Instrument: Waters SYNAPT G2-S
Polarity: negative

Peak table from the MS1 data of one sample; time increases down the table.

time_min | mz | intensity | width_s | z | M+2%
2.96 | 307.139 | 1.9e3 | 6 | - | -
2.96 | 204.067 | 1.3e3 | 7 | - | -
2.96 | 713.082 | 1.1e3 | 6 | - | -
2.96 | 696.043 | 8.8e2 | 6 | - | -
2.96 | 545.003 | 6.1e2 | 5 | - | -
2.96 | 665.205 | 5.2e2 | 8 | - | -
2.96 | 513.066 | 4.3e2 | 7 | - | -
2.96 | 145.013 | 3.8e2 | 5 | - | -
2.98 | 299.056 | 2.9e3 | 5 | - | -
2.98 | 256.119 | 1.7e3 | 6 | - | -
2.98 | 364.179 | 1.5e3 | 11 | - | -
2.98 | 346.097 | 1.1e3 | 6 | - | -
2.98 | 424.161 | 5.9e2 | 6 | - | -
2.98 | 729.051 | 4.9e2 | 7 | - | -
2.98 | 193.085 | 3.7e2 | 9 | - | -
3.00 | 467.060 | 3.8e3 | 6 | - | -
3.00 | 155.107 | 3.1e3 | 4 | - | -
3.00 | 416.157 | 2.3e3 | 4 | - | -
3.00 | 427.197 | 1.7e3 | 5 | - | -
3.00 | 446.994 | 1.5e3 | 8 | - | -
3.00 | 685.175 | 7.9e2 | 6 | - | -
3.00 | 491.155 | 7.4e2 | 4 | - | -
3.00 | 225.113 | 6.8e2 | 7 | - | -
3.00 | 255.064 | 5.4e2 | 4 | - | -
3.00 | 377.181 | 3.6e2 | 13 | - | -
3.00 | 462.968 | 2.7e2 | 4 | - | -
3.02 | 245.093 | 4.7e3 | 4 | - | -
3.02 | 239.090 | 2.7e3 | 4 | - | -
3.02 | 480.004 | 2.3e3 | 5 | - | -
3.02 | 283.060 | 1.7e3 | 4 | - | -
3.02 | 595.131 | 1.6e3 | 6 | 1 | -
3.02 | 285.039 | 6.0e2 | 7 | - | -
3.02 | 513.014 | 5.8e2 | 12 | - | -
3.02 | 241.107 | 4.8e2 | 4 | - | -
3.02 | 360.148 | 3.7e2 | 8 | - | -
3.02 | 301.059 | 3.4e2 | 4 | - | -
3.02 | 315.145 | 2.5e2 | 20 | - | -
3.03 | 120.045 | 2.8e3 | 4 | - | -
3.03 | 303.108 | 1.9e3 | 4 | - | -
3.03 | 318.139 | 1.4e3 | 5 | - | -
3.03 | 215.129 | 1.0e3 | 7 | - | -
3.03 | 187.097 | 8.5e2 | 6 | - | -
3.03 | 289.039 | 7.3e2 | 11 | - | -
3.03 | 495.975 | 6.3e2 | 13 | - | -
3.05 | 169.123 | 4.1e2 | 5 | - | -
3.05 | 279.017 | 3.4e2 | 12 | - | -
3.05 | 621.109 | 3.2e2 | 18 | - | -
3.05 | 285.169 | 3.1e2 | 11 | - | -
3.07 | 371.133 | 4.7e3 | 5 | - | -
3.07 | 113.024 | 4.3e3 | 5 | - | -
3.07 | 165.019 | 2.7e3 | 4 | - | -
3.07 | 397.150 | 2.1e3 | 4 | - | -
3.07 | 403.161 | 2.0e3 | 4 | - | -
3.07 | 469.075 | 1.9e3 | 4 | - | -
3.07 | 682.085 | 1.3e3 | 4 | - | -
3.07 | 129.092 | 1.3e3 | 5 | - | -
3.07 | 309.101 | 1.2e3 | 9 | - | -
3.07 | 287.150 | 1.1e3 | 10 | - | -
3.07 | 294.098 | 1.1e3 | 3 | - | -
3.07 | 693.113 | 8.7e2 | 5 | - | -
3.07 | 894.181 | 8.7e2 | 4 | - | -
3.07 | 620.198 | 7.7e2 | 7 | - | -
3.07 | 387.106 | 6.7e2 | 4 | - | -
3.07 | 715.095 | 6.6e2 | 4 | - | -
3.07 | 295.131 | 5.4e2 | 5 | - | -
3.07 | 346.133 | 5.0e2 | 15 | - | -
3.07 | 248.010 | 4.4e2 | 9 | - | -
3.07 | 661.099 | 4.2e2 | 6 | - | -
3.07 | 515.080 | 4.2e2 | 5 | - | -
3.07 | 331.139 | 4.0e2 | 20 | - | -
3.07 | 137.023 | 3.6e2 | 9 | - | -
3.07 | 547.018 | 2.9e2 | 17 | - | -
3.07 | 348.154 | 2.7e2 | 5 | - | -
3.08 | 199.097 | 4.2e3 | 4 | - | -
3.08 | 556.255 | 3.1e3 | 4 | - | -
3.08 | 383.158 | 1.6e3 | 4 | - | -
3.08 | 258.135 | 1.0e3 | 7 | - | -
3.08 | 272.024 | 1.0e3 | 4 | - | -
3.08 | 265.119 | 6.2e2 | 3 | - | -
3.08 | 181.050 | 4.4e2 | 18 | - | -
3.08 | 524.218 | 4.4e2 | 9 | - | -
3.08 | 254.982 | 3.7e2 | 16 | - | -
3.08 | 429.083 | 2.5e2 | 36 | - | -
3.10 | 289.165 | 3.0e3 | 8 | 1 | -
3.10 | 240.124 | 2.4e3 | 5 | - | -
3.10 | 359.134 | 1.7e3 | 5 | - | -
3.10 | 223.061 | 1.2e3 | 12 | - | -
3.10 | 365.183 | 1.1e3 | 6 | - | -
3.10 | 407.089 | 1.1e3 | 6 | - | -
3.10 | 518.168 | 1.0e3 | 4 | 1 | -
3.10 | 373.150 | 8.9e2 | 5 | - | -
3.10 | 231.087 | 8.1e2 | 7 | - | -
3.10 | 413.145 | 7.0e2 | 9 | - | -
3.10 | 429.156 | 6.9e2 | 4 | - | -
3.10 | 240.086 | 6.0e2 | 6 | - | -
3.10 | 342.099 | 6.0e2 | 9 | - | -
3.10 | 130.998 | 5.4e2 | 14 | - | -
3.10 | 333.192 | 5.0e2 | 16 | - | -
3.10 | 302.055 | 4.3e2 | 8 | - | -
3.10 | 101.024 | 4.0e2 | 22 | - | -
3.10 | 463.091 | 2.5e2 | 10 | - | -
3.12 | 433.114 | 2.2e3 | 7 | - | -
3.12 | 433.078 | 1.9e3 | 5 | - | -
3.12 | 375.129 | 1.7e3 | 5 | - | -
3.12 | 283.155 | 1.2e3 | 4 | - | -
3.12 | 253.035 | 1.2e3 | 12 | - | -
3.12 | 209.045 | 1.2e3 | 5 | - | -
3.12 | 451.128 | 7.8e2 | 5 | - | -
3.12 | 229.108 | 5.6e2 | 9 | - | -
3.12 | 397.113 | 3.4e2 | 9 | - | -
3.12 | 121.029 | 3.0e2 | 10 | - | -
3.12 | 333.119 | 3.0e2 | 13 | - | -
3.12 | 150.092 | 2.7e2 | 10 | - | -
3.12 | 260.149 | 2.6e2 | 7 | - | -
3.12 | 241.108 | 2.4e2 | 12 | - | -
3.15 | 404.183 | 3.1e3 | 4 | - | -
3.15 | 262.111 | 1.9e3 | 4 | - | -
3.15 | 211.061 | 1.2e3 | 7 | - | -
3.15 | 417.174 | 7.1e2 | 9 | - | -
3.15 | 192.065 | 5.3e2 | 4 | - | -
3.15 | 269.102 | 4.1e2 | 9 | - | -
3.15 | 451.218 | 3.3e2 | 5 | - | -
3.15 | 411.130 | 3.2e2 | 7 | - | -
3.15 | 451.121 | 2.6e2 | 10 | - | -
3.16 | 278.106 | 4.7e3 | 6 | - | -
3.16 | 379.212 | 2.5e3 | 4 | - | -
3.16 | 489.139 | 8.3e2 | 9 | - | -
3.16 | 479.084 | 6.6e2 | 21 | - | -
3.16 | 547.147 | 6.5e2 | 4 | - | -
3.16 | 315.181 | 5.6e2 | 10 | - | -
3.16 | 282.097 | 4.3e2 | 10 | - | -
3.16 | 282.967 | 3.4e2 | 7 | - | -
3.16 | 447.188 | 3.0e2 | 22 | - | -
3.16 | 167.071 | 2.7e2 | 7 | - | -
3.16 | 457.171 | 2.7e2 | 19 | - | -
3.16 | 411.165 | 2.4e2 | 5 | - | -
3.18 | 248.093 | 4.3e3 | 4 | - | -
3.18 | 358.150 | 2.6e3 | 4 | - | -
3.18 | 365.181 | 1.5e3 | 4 | - | -
3.18 | 276.091 | 1.5e3 | 4 | - | -
3.18 | 162.022 | 9.1e2 | 5 | - | -
3.18 | 565.121 | 7.2e2 | 13 | - | -
3.18 | 253.056 | 6.3e2 | 8 | - | -
3.18 | 199.134 | 6.3e2 | 4 | - | -
3.18 | 238.108 | 5.2e2 | 5 | - | -
3.18 | 317.159 | 4.9e2 | 4 | - | -
3.18 | 399.039 | 3.5e2 | 14 | - | -
3.18 | 343.138 | 2.6e2 | 8 | - | -
3.20 | 439.161 | 2.6e3 | 4 | 1 | -
3.20 | 236.093 | 1.9e3 | 6 | - | -
3.20 | 418.208 | 1.7e3 | 5 | - | -
3.20 | 171.102 | 1.7e3 | 7 | - | -
3.20 | 383.133 | 1.3e3 | 4 | - | -
3.20 | 272.054 | 1.0e3 | 4 | - | -
3.20 | 128.035 | 9.6e2 | 5 | - | -
3.20 | 389.146 | 7.7e2 | 4 | - | -
3.20 | 212.093 | 7.3e2 | 10 | - | -
3.20 | 273.170 | 5.6e2 | 3 | - | -
3.20 | 651.237 | 4.4e2 | 4 | - | -
3.20 | 371.082 | 4.3e2 | 4 | - | -
3.20 | 681.205 | 4.1e2 | 8 | - | -
3.20 | 449.205 | 3.1e2 | 7 | - | -
3.20 | 419.196 | 3.1e2 | 12 | - | -
3.22 | 158.061 | 4.2e3 | 4 | 1 | -
3.22 | 637.141 | 3.8e3 | 11 | 1 | 12
3.22 | 186.056 | 2.1e3 | 4 | - | -
3.22 | 217.144 | 1.8e3 | 4 | - | -
3.22 | 405.213 | 8.9e2 | 4 | - | -
3.22 | 417.214 | 8.2e2 | 9 | - | -
3.22 | 453.177 | 6.7e2 | 8 | - | -
3.22 | 306.995 | 4.9e2 | 19 | - | -
3.22 | 337.039 | 3.5e2 | 26 | - | -
3.22 | 391.197 | 3.2e2 | 7 | - | -
3.22 | 265.109 | 2.6e2 | 12 | - | -
3.22 | 255.124 | 2.5e2 | 11 | - | -
3.23 | 359.171 | 3.7e3 | 4 | - | -
3.23 | 271.155 | 3.5e3 | 5 | - | -
3.23 | 637.143 | 3.5e3 | 5 | 1 | 13
3.23 | 240.124 | 2.7e3 | 5 | - | -
3.23 | 385.151 | 2.2e3 | 4 | - | -
3.23 | 308.153 | 6.7e2 | 5 | - | -
3.23 | 375.165 | 6.3e2 | 15 | - | -
3.23 | 253.051 | 4.2e2 | 8 | - | -
3.23 | 623.160 | 3.6e2 | 10 | - | -
3.23 | 169.087 | 3.2e2 | 4 | - | -
3.23 | 329.123 | 2.7e2 | 6 | - | -
3.23 | 427.159 | 2.3e2 | 5 | - | -
3.25 | 193.035 | 1.2e3 | 5 | - | -
3.25 | 333.155 | 8.4e2 | 5 | - | -
3.25 | 213.076 | 8.0e2 | 4 | - | -
3.25 | 186.113 | 6.5e2 | 8 | - | -
3.25 | 311.150 | 5.9e2 | 5 | - | -
3.25 | 523.146 | 4.9e2 | 7 | - | -
3.25 | 306.138 | 4.8e2 | 15 | - | -
3.25 | 409.223 | 4.8e2 | 4 | - | -
3.25 | 284.149 | 4.4e2 | 9 | - | -
3.25 | 577.120 | 4.1e2 | 12 | - | -
3.25 | 174.955 | 4.0e2 | 11 | - | -
3.25 | 239.997 | 3.5e2 | 17 | - | -
3.25 | 227.037 | 3.3e2 | 28 | - | -
3.27 | 435.224 | 2.2e3 | 5 | - | -
3.27 | 749.191 | 1.1e3 | 4 | - | -
3.27 | 250.145 | 7.2e2 | 4 | - | -
3.27 | 475.089 | 7.2e2 | 3 | - | -
3.27 | 443.192 | 6.0e2 | 7 | - | -
3.27 | 371.096 | 5.9e2 | 5 | - | -
3.27 | 463.089 | 2.8e2 | 5 | - | -
3.27 | 568.117 | 2.4e2 | 9 | - | -
3.28 | 443.062 | 4.3e3 | 6 | 1 | -
3.28 | 258.134 | 2.8e3 | 6 | - | -
3.28 | 267.029 | 2.2e3 | 7 | - | -
3.28 | 238.072 | 1.9e3 | 5 | - | -
3.28 | 278.104 | 1.1e3 | 5 | - | -
3.28 | 433.115 | 9.9e2 | 8 | - | -
3.28 | 389.182 | 8.6e2 | 12 | - | -
3.28 | 831.270 | 8.2e2 | 8 | - | -
3.28 | 376.144 | 4.8e2 | 11 | - | -
3.28 | 415.159 | 4.3e2 | 16 | - | -
3.28 | 399.129 | 3.9e2 | 18 | - | -
3.28 | 415.201 | 2.4e2 | 9 | - | -
3.28 | 609.128 | 2.4e2 | 7 | - | -
3.30 | 359.135 | 3.6e3 | 5 | 1 | -
3.30 | 891.161 | 2.3e3 | 6 | 1 | -
3.30 | 418.208 | 1.8e3 | 4 | - | -
3.30 | 407.191 | 8.0e2 | 10 | - | -
3.30 | 483.033 | 7.5e2 | 6 | - | -
3.30 | 543.046 | 6.8e2 | 9 | - | -
3.30 | 665.281 | 4.0e2 | 7 | - | -
3.30 | 291.181 | 3.8e2 | 6 | - | -
3.33 | 322.096 | 4.6e3 | 4 | - | -
3.33 | 419.098 | 2.9e3 | 5 | - | -
3.33 | 224.092 | 1.7e3 | 4 | - | -
3.33 | 403.161 | 7.2e2 | 12 | - | -
3.33 | 419.228 | 5.7e2 | 12 | - | -
3.33 | 425.182 | 4.7e2 | 7 | - | -
3.33 | 447.224 | 4.3e2 | 16 | - | -
3.33 | 545.003 | 2.6e2 | 5 | - | -
3.35 | 497.070 | 4.2e3 | 3 | - | -
3.35 | 607.130 | 2.2e3 | 13 | 1 | -
3.35 | 248.092 | 2.0e3 | 5 | - | -
3.35 | 923.262 | 1.9e3 | 6 | - | -
3.35 | 383.133 | 1.9e3 | 6 | - | -
3.35 | 115.003 | 1.3e3 | 6 | - | -
3.35 | 301.144 | 1.0e3 | 9 | - | -
3.35 | 499.158 | 7.1e2 | 10 | - | -
3.35 | 674.148 | 3.4e2 | 4 | - | -
3.35 | 183.102 | 2.4e2 | 5 | - | -
3.36 | 461.109 | 4.1e3 | 4 | 1 | -
3.36 | 652.168 | 1.5e3 | 4 | 1 | -
3.36 | 505.173 | 1.1e3 | 4 | - | -
3.36 | 429.212 | 7.2e2 | 7 | - | -
3.36 | 489.068 | 3.4e2 | 5 | - | -
3.36 | 299.150 | 3.3e2 | 9 | - | -
3.36 | 598.123 | 2.8e2 | 26 | - | -
3.38 | 113.024 | 3.5e3 | 4 | - | -
3.38 | 524.154 | 1.9e3 | 4 | - | -
3.38 | 261.007 | 1.8e3 | 28 | - | -
3.38 | 331.140 | 1.7e3 | 4 | - | -
3.38 | 197.082 | 1.2e3 | 4 | - | -
3.38 | 293.015 | 5.9e2 | 13 | - | -
3.38 | 373.149 | 5.9e2 | 8 | - | -
3.38 | 275.022 | 4.8e2 | 33 | - | -
3.38 | 397.151 | 3.9e2 | 8 | - | -
3.38 | 336.150 | 3.5e2 | 8 | - | -
3.38 | 547.114 | 2.7e2 | 6 | - | -
3.40 | 435.223 | 2.3e3 | 5 | 1 | -
3.40 | 274.070 | 2.0e3 | 5 | - | -
3.40 | 219.069 | 1.5e3 | 4 | - | -
3.40 | 459.093 | 1.4e3 | 4 | - | -
3.40 | 237.113 | 1.1e3 | 3 | - | -
3.40 | 137.097 | 9.4e2 | 4 | - | -
3.40 | 301.165 | 9.0e2 | 10 | - | -
3.40 | 275.103 | 8.2e2 | 3 | - | -
3.40 | 388.179 | 8.1e2 | 5 | - | -
3.40 | 441.177 | 7.7e2 | 9 | 1 | -
3.40 | 449.202 | 6.4e2 | 5 | - | -
3.40 | 336.040 | 6.0e2 | 5 | - | -
3.40 | 195.103 | 5.9e2 | 7 | - | -
3.40 | 269.138 | 5.5e2 | 5 | - | -
3.40 | 360.153 | 2.9e2 | 8 | - | -
3.40 | 254.142 | 2.8e2 | 5 | - | -
3.40 | 214.965 | 2.8e2 | 42 | - | -
3.40 | 177.056 | 2.8e2 | 12 | - | -
3.40 | 274.011 | 2.7e2 | 30 | - | -
3.40 | 547.108 | 2.7e2 | 10 | - | -
3.40 | 346.098 | 2.6e2 | 8 | - | -
3.40 | 151.112 | 2.6e2 | 5 | - | -
3.42 | 347.171 | 4.4e3 | 7 | 1 | -
3.42 | 461.073 | 2.7e3 | 6 | 1 | -
3.42 | 185.082 | 1.8e3 | 4 | - | -
3.42 | 616.274 | 1.4e3 | 4 | - | -
3.42 | 321.155 | 1.4e3 | 4 | - | -
3.42 | 431.098 | 7.8e2 | 4 | - | -
3.42 | 353.183 | 4.0e2 | 7 | - | -
3.43 | 247.155 | 3.7e3 | 4 | - | -
3.43 | 282.135 | 1.3e3 | 4 | - | -
3.43 | 264.124 | 1.1e3 | 4 | - | -
3.43 | 317.196 | 6.2e2 | 11 | - | -
3.43 | 483.057 | 5.2e2 | 6 | - | -
3.43 | 306.141 | 3.8e2 | 8 | - | -
3.43 | 507.150 | 3.6e2 | 4 | - | -
3.43 | 477.104 | 3.4e2 | 10 | - | -
3.43 | 190.017 | 3.4e2 | 17 | - | -
3.43 | 402.184 | 3.2e2 | 15 | - | -
3.43 | 285.134 | 3.1e2 | 18 | - | -
3.45 | 265.144 | 2.4e3 | 4 | - | -
3.45 | 533.167 | 2.0e3 | 4 | - | -
3.45 | 377.145 | 1.9e3 | 6 | - | -
3.45 | 244.082 | 1.6e3 | 4 | - | -
3.45 | 186.113 | 1.5e3 | 4 | - | -
3.45 | 248.005 | 1.2e3 | 38 | - | -
3.45 | 200.092 | 9.9e2 | 4 | - | -
3.45 | 245.139 | 7.3e2 | 5 | - | -
3.45 | 236.093 | 5.9e2 | 4 | - | -
3.45 | 377.196 | 5.8e2 | 10 | - | -
3.45 | 283.155 | 5.1e2 | 11 | - | -
3.45 | 327.110 | 4.7e2 | 6 | - | -
3.45 | 573.231 | 4.5e2 | 6 | - | -
3.45 | 285.170 | 3.2e2 | 8 | - | -
3.47 | 713.350 | 3.3e3 | 5 | - | -
3.47 | 489.104 | 2.8e3 | 5 | - | -
3.47 | 407.098 | 1.8e3 | 5 | - | -
3.47 | 242.997 | 1.6e3 | 17 | - | -
3.47 | 319.137 | 1.5e3 | 7 | - | -
3.47 | 654.349 | 1.4e3 | 5 | - | -
3.47 | 393.125 | 5.7e2 | 3 | - | -
3.47 | 485.180 | 3.5e2 | 5 | - | -
3.47 | 125.024 | 3.2e2 | 7 | - | -
3.47 | 271.064 | 3.1e2 | 6 | - | -
3.48 | 121.029 | 4.4e3 | 6 | - | -
3.48 | 455.190 | 4.0e3 | 8 | 1 | -
3.48 | 471.091 | 3.1e3 | 5 | - | -
3.48 | 141.092 | 3.0e3 | 5 | - | -
3.48 | 606.259 | 3.0e3 | 7 | - | -
3.48 | 839.326 | 2.2e3 | 4 | - | -
3.48 | 751.376 | 2.1e3 | 5 | - | -
3.48 | 218.049 | 2.1e3 | 17 | - | -
3.48 | 668.166 | 2.1e3 | 5 | 1 | -
3.48 | 237.040 | 1.9e3 | 6 | - | -
3.48 | 256.155 | 1.7e3 | 4 | - | -
3.48 | 628.241 | 1.4e3 | 7 | 1 | -
3.48 | 381.013 | 1.2e3 | 21 | 1 | -
3.48 | 877.315 | 1.0e3 | 5 | - | -
3.48 | 207.064 | 7.9e2 | 9 | - | -
3.48 | 813.367 | 7.7e2 | 5 | - | -
3.48 | 595.275 | 7.1e2 | 5 | - | -
3.48 | 648.236 | 5.5e2 | 5 | - | -
3.48 | 487.127 | 5.4e2 | 6 | - | -
3.48 | 369.192 | 5.2e2 | 6 | - | -
3.48 | 297.170 | 4.3e2 | 13 | - | -
3.48 | 333.191 | 3.9e2 | 10 | - | -
3.48 | 773.364 | 3.8e2 | 7 | - | -
3.48 | 608.263 | 3.3e2 | 6 | - | -
3.51 | 363.165 | 4.3e3 | 6 | 1 | -
3.51 | 833.286 | 2.8e3 | 5 | 1 | -
3.51 | 491.120 | 1.6e3 | 5 | 1 | -
3.51 | 365.087 | 1.0e3 | 5 | - | -
3.51 | 243.124 | 8.9e2 | 5 | - | -
3.51 | 142.087 | 8.5e2 | 11 | - | -
3.51 | 647.230 | 7.1e2 | 8 | - | -
3.51 | 665.339 | 5.6e2 | 5 | - | -
3.51 | 285.040 | 5.0e2 | 15 | - | -
3.51 | 261.134 | 4.9e2 | 10 | - | -
3.51 | 119.049 | 3.3e2 | 8 | - | -
3.51 | 625.140 | 2.2e2 | 20 | - | -
3.53 | 269.045 | 3.4e3 | 7 | - | -
3.53 | 891.161 | 7.0e2 | 5 | - | -
3.53 | 895.195 | 6.8e2 | 6 | - | -
3.53 | 217.144 | 5.9e2 | 5 | - | -
3.53 | 431.154 | 3.6e2 | 6 | - | -
3.53 | 318.138 | 3.5e2 | 8 | - | -
3.53 | 582.221 | 3.4e2 | 5 | - | -
3.53 | 171.066 | 2.6e2 | 6 | - | -
3.53 | 243.999 | 2.3e2 | 12 | - | -
3.55 | 467.060 | 3.3e3 | 6 | 1 | -
3.55 | 371.080 | 3.2e3 | 4 | - | -
3.55 | 321.155 | 2.7e3 | 7 | - | -
3.55 | 651.157 | 2.4e3 | 5 | - | -
3.55 | 240.124 | 1.9e3 | 6 | - | -
3.55 | 271.062 | 1.4e3 | 5 | - | -
3.55 | 309.145 | 1.0e3 | 7 | - | -
3.55 | 508.222 | 8.8e2 | 13 | - | -
3.55 | 163.040 | 8.1e2 | 14 | - | -
3.55 | 664.132 | 8.0e2 | 4 | - | -
3.55 | 258.135 | 6.3e2 | 4 | - | -
3.55 | 419.097 | 6.0e2 | 4 | - | -
3.55 | 893.182 | 5.6e2 | 4 | - | -
3.55 | 389.144 | 5.4e2 | 8 | - | -
3.55 | 547.020 | 4.1e2 | 7 | - | -
3.55 | 259.119 | 3.8e2 | 5 | - | -
3.55 | 415.163 | 3.5e2 | 18 | - | -
3.55 | 401.092 | 3.5e2 | 7 | - | -
3.55 | 244.997 | 3.4e2 | 19 | - | -
3.56 | 469.075 | 2.7e3 | 5 | 1 | -
3.56 | 320.117 | 1.3e3 | 12 | 1 | -
3.56 | 406.208 | 9.5e2 | 4 | - | -
3.56 | 231.124 | 9.4e2 | 6 | - | -
3.56 | 417.213 | 8.8e2 | 6 | - | -
3.56 | 477.234 | 8.3e2 | 4 | - | -
3.56 | 392.182 | 6.2e2 | 5 | - | -
